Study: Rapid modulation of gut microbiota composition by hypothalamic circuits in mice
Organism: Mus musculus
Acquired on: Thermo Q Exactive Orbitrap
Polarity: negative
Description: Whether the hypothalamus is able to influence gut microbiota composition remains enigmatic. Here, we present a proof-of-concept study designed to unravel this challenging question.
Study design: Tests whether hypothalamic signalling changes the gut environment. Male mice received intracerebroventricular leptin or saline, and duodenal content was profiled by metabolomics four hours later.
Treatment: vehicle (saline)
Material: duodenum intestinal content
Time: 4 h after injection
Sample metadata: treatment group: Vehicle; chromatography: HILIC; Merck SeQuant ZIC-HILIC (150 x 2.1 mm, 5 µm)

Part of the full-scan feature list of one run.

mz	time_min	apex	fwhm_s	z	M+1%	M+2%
344.1831	9.65	2.4e5	10	-	-	-
326.0947	9.65	2.4e5	23	-	-	-
133.0223	9.65	1.4e5	61	-	-	-
130.9313	9.65	1.1e5	61	-	-	-
255.0575	9.65	1.1e5	13	-	-	-
393.1912	9.65	1.0e5	13	-	-	-
122.0869	9.65	1.0e5	10	-	-	-
138.0209	9.65	9.2e4	51	-	-	-
376.1527	9.65	7.9e4	26	-	-	-
194.1042	9.65	7.4e4	23	-	-	-
498.2906	9.65	7.4e4	26	-	-	-
162.9835	9.65	6.2e4	45	-	-	-
226.0128	9.65	5.9e4	19	-	-	-
178.9782	9.65	5.9e4	35	-	-	-
157.9773	9.65	5.9e4	16	-	-	-
144.9930	9.65	4.0e4	35	-	-	-
166.0156	9.65	3.3e4	64	-	-	-
231.1353	9.70	6.6e5	23	-	-	-
350.1491	9.70	4.0e5	13	1	21	-
210.9838	9.70	1.9e5	77	-	-	-
357.2147	9.70	1.7e5	13	-	-	-
472.2411	9.70	1.6e5	16	-	-	-
294.1228	9.70	1.4e5	20	-	-	-
96.0100	9.70	8.7e4	70	-	-	-
118.9054	9.70	6.8e4	19	-	-	-
118.0061	9.70	5.9e4	94	-	-	-
126.0211	9.70	5.7e4	77	-	-	-
296.1198	9.70	5.5e4	16	-	-	-
516.2660	9.70	4.5e4	19	-	-	-
150.0242	9.75	7.8e5	10	-	-	-
189.8589	9.75	7.6e5	26	-	-	-
219.0814	9.75	7.0e5	16	-	-	-
253.0961	9.75	4.5e5	16	-	-	-
488.2721	9.75	3.5e5	13	-	-	-
91.0274	9.75	3.3e5	38	-	-	-
470.2616	9.75	2.9e5	16	-	-	-
463.1866	9.75	2.5e5	10	-	-	-
359.1938	9.75	2.5e5	38	-	-	-
395.1707	9.75	2.3e5	16	-	-	-
190.9293	9.75	2.3e5	57	-	-	-
345.1418	9.75	1.7e5	20	-	-	-
166.9947	9.75	1.6e5	220	-	-	-
255.0932	9.75	1.6e5	16	-	-	-
230.9986	9.75	1.3e5	80	-	-	-
456.2462	9.75	1.1e5	29	-	-	-
277.1193	9.75	1.0e5	23	-	-	-
159.8798	9.75	9.8e4	26	-	-	-
132.9557	9.75	7.4e4	32	-	-	-
109.0420	9.75	5.7e4	42	-	-	-
165.0315	9.75	4.2e4	54	-	-	-
585.2889	9.81	3.8e5	13	-	-	-
330.1671	9.81	3.6e5	32	-	-	-
341.1832	9.81	2.9e5	23	-	-	-
545.2928	9.81	1.8e5	13	-	-	-
292.1299	9.81	1.7e5	13	-	-	-
142.9829	9.81	1.1e5	16	-	-	-
304.1303	9.81	1.0e5	13	-	-	-
133.0240	9.81	7.0e4	57	-	-	-
84.0096	9.81	6.8e4	86	-	-	-
500.2722	9.81	5.9e4	23	-	-	-
141.9867	9.81	5.6e4	51	-	-	-
84.9437	9.81	4.6e4	13	-	-	-
71.0139	9.86	6.8e5	61	-	-	-
143.0361	9.86	4.6e5	16	-	-	-
113.0257	9.86	4.0e5	16	-	-	-
259.1296	9.86	3.5e5	13	-	-	-
90.9809	9.86	3.3e5	84	-	-	-
313.0534	9.86	1.6e5	13	-	-	-
387.1886	9.86	1.5e5	16	-	-	-
460.2412	9.86	1.3e5	22	-	-	-
445.2303	9.86	1.1e5	29	-	-	-
326.1303	9.86	1.1e5	23	-	-	-
206.1039	9.86	7.0e4	22	-	-	-
529.2987	9.86	6.8e4	32	-	-	-
502.2513	9.86	6.3e4	19	-	-	-
116.9085	9.86	4.3e4	32	-	-	-
161.0466	9.92	7.0e5	16	-	-	-
417.2354	9.92	6.5e5	13	-	-	-
328.1516	9.92	6.1e5	10	-	-	-
119.0362	9.92	5.7e5	16	-	-	-
101.0255	9.92	3.9e5	13	-	-	-
401.2044	9.92	3.6e5	13	-	-	-
324.1334	9.92	3.2e5	23	-	-	-
332.1828	9.92	3.1e5	16	-	-	-
236.9715	9.92	3.1e5	16	-	-	-
131.0362	9.92	3.1e5	22	-	-	-
256.9775	9.92	2.5e5	16	-	-	-
405.1812	9.92	2.3e5	10	-	-	-
453.2125	9.92	1.9e5	16	-	-	-
112.9890	9.92	1.7e5	29	-	-	-
358.1181	9.92	1.6e5	13	-	-	-
441.1580	9.92	1.2e5	13	-	-	-
573.2902	9.92	1.1e5	19	-	-	-
377.1505	9.92	9.6e4	16	-	-	-
370.1570	9.92	9.0e4	16	-	-	-
238.0212	9.92	8.4e4	19	-	-	-
163.0412	9.92	8.0e4	55	-	-	-
125.0256	9.92	7.1e4	13	-	-	-
132.9742	9.92	6.5e4	64	-	-	-
237.0256	9.92	6.0e4	22	-	-	-
